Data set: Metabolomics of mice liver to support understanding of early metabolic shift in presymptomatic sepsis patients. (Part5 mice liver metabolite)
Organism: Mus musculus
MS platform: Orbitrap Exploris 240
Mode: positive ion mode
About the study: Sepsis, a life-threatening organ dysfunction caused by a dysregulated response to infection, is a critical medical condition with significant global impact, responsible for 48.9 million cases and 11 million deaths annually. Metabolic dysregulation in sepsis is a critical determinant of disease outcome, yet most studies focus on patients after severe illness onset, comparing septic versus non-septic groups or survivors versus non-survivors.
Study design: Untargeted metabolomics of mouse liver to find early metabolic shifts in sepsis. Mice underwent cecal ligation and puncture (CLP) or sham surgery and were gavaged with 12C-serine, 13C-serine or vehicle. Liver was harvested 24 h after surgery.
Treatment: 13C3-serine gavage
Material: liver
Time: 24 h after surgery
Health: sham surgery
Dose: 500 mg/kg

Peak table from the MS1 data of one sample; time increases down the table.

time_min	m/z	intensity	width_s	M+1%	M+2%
6.78	864.509	2.2e5	3	120	-
6.78	652.013	2.1e5	5	-	-
6.78	789.416	2.0e5	3	-	-
6.78	703.012	1.8e5	4	-	-
6.78	703.138	1.7e5	8	-	-
6.78	789.582	1.7e5	3	-	-
6.78	648.634	1.7e5	3	-	-
6.79	401.276	4.8e5	3	-	-
6.79	654.849	3.4e5	3	-	-
6.79	344.207	2.6e5	3	-	-
6.79	676.360	2.4e5	3	-	-
6.79	603.994	2.3e5	3	-	-
6.79	796.991	2.2e5	3	105	-
6.79	215.125	2.1e5	5	-	-
6.79	117.091	1.9e5	7	-	-
6.79	768.427	1.6e5	3	-	-
6.79	639.351	1.2e5	4	-	-
6.80	677.858	4.7e5	3	71	-
6.80	306.145	4.6e5	3	-	-
6.80	193.143	4.4e5	6	-	-
6.80	682.331	3.5e5	3	100	-
6.80	299.139	2.4e5	3	-	-
6.80	617.675	1.9e5	3	96	-
6.80	835.451	1.8e5	4	-	-
6.80	88.022	1.7e5	3	-	-
6.80	522.306	1.6e5	3	-	-
6.80	529.279	1.5e5	4	-	-
6.80	188.093	1.4e5	4	-	-
6.80	311.207	1.4e5	3	-	-
6.80	328.233	1.1e5	3	-	-
6.81	330.239	1.2e6	3	-	-
6.81	533.314	5.7e5	3	90	-
6.81	847.468	4.7e5	3	122	-
6.81	352.221	4.2e5	3	-	-
6.81	565.315	4.0e5	3	101	-
6.81	643.995	3.7e5	3	-	-
6.81	571.333	3.7e5	3	70	-
6.81	681.706	3.3e5	3	95	-
6.81	716.102	1.8e5	3	-	-
6.81	594.315	1.6e5	3	-	-
